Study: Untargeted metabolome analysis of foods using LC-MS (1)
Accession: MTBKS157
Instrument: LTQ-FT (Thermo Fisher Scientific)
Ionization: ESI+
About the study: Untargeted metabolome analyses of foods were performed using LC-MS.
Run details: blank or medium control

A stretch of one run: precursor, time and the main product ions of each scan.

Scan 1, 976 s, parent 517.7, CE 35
strong (>30%): 418.0 477.0

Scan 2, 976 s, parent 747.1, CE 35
strong (>30%): 316.4 721.8
medium (5-30%): 695.4

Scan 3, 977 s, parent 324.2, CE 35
strong (>30%): 268.1
weak (<5%): 212.2

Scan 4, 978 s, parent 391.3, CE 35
strong (>30%): 149.1 150.0 279.5 294.3 380.0

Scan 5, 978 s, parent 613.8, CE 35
strong (>30%): 269.6 596.6
medium (5-30%): 440.2 525.9

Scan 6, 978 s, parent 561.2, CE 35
strong (>30%): 327.5

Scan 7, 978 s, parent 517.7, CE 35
strong (>30%): 359.1 499.9

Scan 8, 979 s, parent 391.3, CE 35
strong (>30%): 149.0 167.9 374.2
medium (5-30%): 149.9 260.9 279.9 326.6 383.5

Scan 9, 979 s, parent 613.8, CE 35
strong (>30%): 267.0 415.7 575.5
medium (5-30%): 249.1

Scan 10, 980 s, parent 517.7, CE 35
strong (>30%): 321.0

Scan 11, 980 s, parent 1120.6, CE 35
strong (>30%): 295.3 437.1 566.9

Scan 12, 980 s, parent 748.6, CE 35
strong (>30%): 261.7 270.6 596.6

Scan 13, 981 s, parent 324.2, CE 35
strong (>30%): 269.2
medium (5-30%): 268.3 283.7
weak (<5%): 150.0 183.1 195.1 212.0 213.1 307.3

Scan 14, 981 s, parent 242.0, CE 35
strong (>30%): 201.0
medium (5-30%): 199.1

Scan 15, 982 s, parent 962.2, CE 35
strong (>30%): 881.2
medium (5-30%): 344.7 668.7 710.4

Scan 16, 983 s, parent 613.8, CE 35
strong (>30%): 484.4 535.7 570.8

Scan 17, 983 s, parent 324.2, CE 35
strong (>30%): 269.2
medium (5-30%): 268.3
weak (<5%): 211.9 279.7 307.1

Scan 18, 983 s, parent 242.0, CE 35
strong (>30%): 200.8
medium (5-30%): 85.0 223.8

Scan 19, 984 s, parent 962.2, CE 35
strong (>30%): 443.2 508.2 750.0 934.3
medium (5-30%): 464.0 753.0

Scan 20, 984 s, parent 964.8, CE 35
strong (>30%): 365.4

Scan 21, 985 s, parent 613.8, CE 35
strong (>30%): 591.3 593.4
medium (5-30%): 199.0

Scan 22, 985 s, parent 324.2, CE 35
strong (>30%): 269.3
medium (5-30%): 263.2 268.3
weak (<5%): 86.7 261.3 264.6 280.1 297.2 307.5 309.3

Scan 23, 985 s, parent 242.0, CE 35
strong (>30%): 200.9 207.0 224.1

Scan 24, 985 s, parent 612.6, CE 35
strong (>30%): 357.1 407.2 541.4 612.5

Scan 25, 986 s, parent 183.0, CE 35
strong (>30%): 141.9
medium (5-30%): 158.6
weak (<5%): 160.0 161.1

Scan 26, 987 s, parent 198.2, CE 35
strong (>30%): 69.1 81.0 83.0 95.0 97.0 109.1 110.9 121.0 125.2 128.2 129.9 156.9 162.2 179.9

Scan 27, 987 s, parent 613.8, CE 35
strong (>30%): 321.5 397.5 605.1

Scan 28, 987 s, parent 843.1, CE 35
strong (>30%): 636.0 816.7

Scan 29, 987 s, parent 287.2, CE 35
strong (>30%): 187.0 269.5
medium (5-30%): 202.0 224.9 251.0 255.4

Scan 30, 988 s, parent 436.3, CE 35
strong (>30%): 391.1
weak (<5%): 306.5 391.7 418.2

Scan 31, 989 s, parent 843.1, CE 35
strong (>30%): 359.9 759.1 825.1

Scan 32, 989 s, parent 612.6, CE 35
strong (>30%): 550.5 593.0

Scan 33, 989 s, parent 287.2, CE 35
strong (>30%): 183.1 225.0

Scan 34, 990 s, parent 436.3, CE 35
strong (>30%): 390.8
medium (5-30%): 260.3 389.7 391.6
weak (<5%): 167.1 194.2

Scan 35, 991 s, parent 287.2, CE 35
strong (>30%): 222.9 225.0 231.1 246.2 269.2

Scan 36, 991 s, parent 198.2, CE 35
strong (>30%): 73.0 81.1 86.1 95.0 97.0 98.0 100.0 107.0 109.1 114.0 121.1 142.1 156.1 169.9

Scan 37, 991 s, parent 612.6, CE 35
strong (>30%): 595.2

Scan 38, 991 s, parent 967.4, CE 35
strong (>30%): 886.8

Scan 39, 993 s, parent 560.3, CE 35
strong (>30%): 290.2 536.4

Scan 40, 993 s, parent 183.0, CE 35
strong (>30%): 141.8
weak (<5%): 159.6 161.6

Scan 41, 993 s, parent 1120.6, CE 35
strong (>30%): 409.1 778.2

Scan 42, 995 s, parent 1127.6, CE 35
strong (>30%): 332.4 802.7 1084.5 1114.3

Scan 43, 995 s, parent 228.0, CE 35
strong (>30%): 186.9
medium (5-30%): 113.8 210.4
weak (<5%): 73.8 97.2 137.9 185.3 191.1 209.4

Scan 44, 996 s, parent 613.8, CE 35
strong (>30%): 324.0 414.4

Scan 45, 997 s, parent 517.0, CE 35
strong (>30%): 155.0 516.9
medium (5-30%): 410.0 481.2 507.8

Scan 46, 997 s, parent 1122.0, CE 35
strong (>30%): 990.3 1061.7 1122.1
medium (5-30%): 355.6 678.1 766.3 770.1 790.1 879.0 890.2 983.5 1008.0

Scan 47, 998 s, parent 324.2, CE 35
strong (>30%): 268.2
weak (<5%): 212.2

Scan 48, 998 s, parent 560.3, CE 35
strong (>30%): 334.9 339.7 397.0

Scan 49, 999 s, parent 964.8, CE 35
strong (>30%): 428.7 481.1 855.8

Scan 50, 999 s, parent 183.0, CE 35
strong (>30%): 141.9
weak (<5%): 136.9 159.8 162.7 165.0

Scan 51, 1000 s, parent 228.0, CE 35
strong (>30%): 186.9
medium (5-30%): 195.8 210.5

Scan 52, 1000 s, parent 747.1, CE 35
strong (>30%): 665.8 693.6

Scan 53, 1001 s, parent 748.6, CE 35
strong (>30%): 748.8

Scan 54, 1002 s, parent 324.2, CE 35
strong (>30%): 268.3
weak (<5%): 212.2

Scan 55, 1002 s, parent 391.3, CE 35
strong (>30%): 148.6 150.1 279.9 375.1
medium (5-30%): 166.9 279.1 369.4

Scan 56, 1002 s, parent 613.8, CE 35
strong (>30%): 567.8 595.9

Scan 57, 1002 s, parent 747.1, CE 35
strong (>30%): 280.0 363.5 467.5

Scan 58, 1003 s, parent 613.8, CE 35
strong (>30%): 575.8 582.3

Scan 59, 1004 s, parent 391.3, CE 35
strong (>30%): 150.1 167.2 178.0 261.2 262.1 341.6 351.7 355.6

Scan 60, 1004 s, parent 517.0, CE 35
strong (>30%): 487.7 489.2
medium (5-30%): 451.2 471.0 516.9

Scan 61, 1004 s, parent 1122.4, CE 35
strong (>30%): 878.3 1122.0
medium (5-30%): 566.3 766.3 879.0 990.3
weak (<5%): 778.4

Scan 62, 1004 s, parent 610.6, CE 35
strong (>30%): 267.0 312.9
medium (5-30%): 355.3

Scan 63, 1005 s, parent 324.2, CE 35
strong (>30%): 269.2
medium (5-30%): 212.2 268.3
weak (<5%): 152.8 213.1 215.9 226.8

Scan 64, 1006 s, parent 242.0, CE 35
strong (>30%): 200.8 224.2
medium (5-30%): 196.9 205.9 209.9

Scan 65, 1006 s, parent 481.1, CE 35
strong (>30%): 375.3 463.3

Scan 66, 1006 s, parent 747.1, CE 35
strong (>30%): 244.3 677.8 708.7

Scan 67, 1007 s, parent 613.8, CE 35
strong (>30%): 493.1 576.8 614.1

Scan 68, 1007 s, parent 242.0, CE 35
strong (>30%): 200.9
medium (5-30%): 200.2 224.2
weak (<5%): 96.0 155.8 195.1 206.2 214.3 223.4

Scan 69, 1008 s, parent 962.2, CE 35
strong (>30%): 255.7 681.7

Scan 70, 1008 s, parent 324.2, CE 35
strong (>30%): 268.2 269.3
medium (5-30%): 307.1
weak (<5%): 157.1 183.0 212.1 251.3 278.9 283.1 283.9 293.9

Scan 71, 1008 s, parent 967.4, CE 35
strong (>30%): 846.6 882.6 928.1
medium (5-30%): 949.1 950.3

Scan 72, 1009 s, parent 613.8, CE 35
strong (>30%): 578.2 592.7 595.6
medium (5-30%): 455.4 547.9 568.2

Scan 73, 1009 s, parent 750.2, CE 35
strong (>30%): 368.5 723.7

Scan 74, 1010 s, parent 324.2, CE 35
strong (>30%): 269.3
medium (5-30%): 268.2
weak (<5%): 185.1 285.2 290.0 307.4

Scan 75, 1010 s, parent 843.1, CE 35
strong (>30%): 806.7

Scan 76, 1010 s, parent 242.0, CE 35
strong (>30%): 200.9
medium (5-30%): 195.6 200.0 210.2 224.1
weak (<5%): 82.8 218.3 225.0

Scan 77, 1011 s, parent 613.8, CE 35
strong (>30%): 250.2 473.7

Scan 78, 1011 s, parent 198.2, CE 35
strong (>30%): 80.8 83.0 96.6 97.2 100.0 107.1 110.1 111.0 125.0 128.2 152.2 154.1 156.4 163.3

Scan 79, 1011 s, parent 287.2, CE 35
strong (>30%): 111.1 162.7 172.2 198.8 225.0 227.8

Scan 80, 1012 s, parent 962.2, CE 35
strong (>30%): 962.2

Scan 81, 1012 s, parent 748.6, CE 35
strong (>30%): 286.5

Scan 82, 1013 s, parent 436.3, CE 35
strong (>30%): 391.0
medium (5-30%): 221.8 278.9 389.9

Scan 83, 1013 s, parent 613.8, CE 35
strong (>30%): 248.8 343.4
medium (5-30%): 358.1 588.7

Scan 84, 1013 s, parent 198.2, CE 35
strong (>30%): 66.9 83.0 95.0 96.8 107.0 114.0 120.9 156.9 177.8 179.9
medium (5-30%): 80.9 128.0 134.9 154.3

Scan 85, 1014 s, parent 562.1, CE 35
strong (>30%): 200.8

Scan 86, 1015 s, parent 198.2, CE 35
strong (>30%): 82.9 96.7 121.0 156.9 163.3 180.1
medium (5-30%): 68.9 71.0 92.9 107.0 110.1 111.0 127.9 139.0

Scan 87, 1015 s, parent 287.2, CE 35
strong (>30%): 199.2 225.0 245.7 269.2
medium (5-30%): 231.1 259.0

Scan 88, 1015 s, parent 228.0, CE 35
strong (>30%): 186.9
medium (5-30%): 167.0 210.1
weak (<5%): 144.9 150.3 168.0 191.1 192.1 204.6

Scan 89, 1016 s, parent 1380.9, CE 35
strong (>30%): 846.0 1321.6

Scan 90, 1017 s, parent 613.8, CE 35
strong (>30%): 572.1 596.0

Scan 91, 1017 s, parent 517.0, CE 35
strong (>30%): 141.3 375.6 497.8 499.8
medium (5-30%): 364.4 475.7 492.7
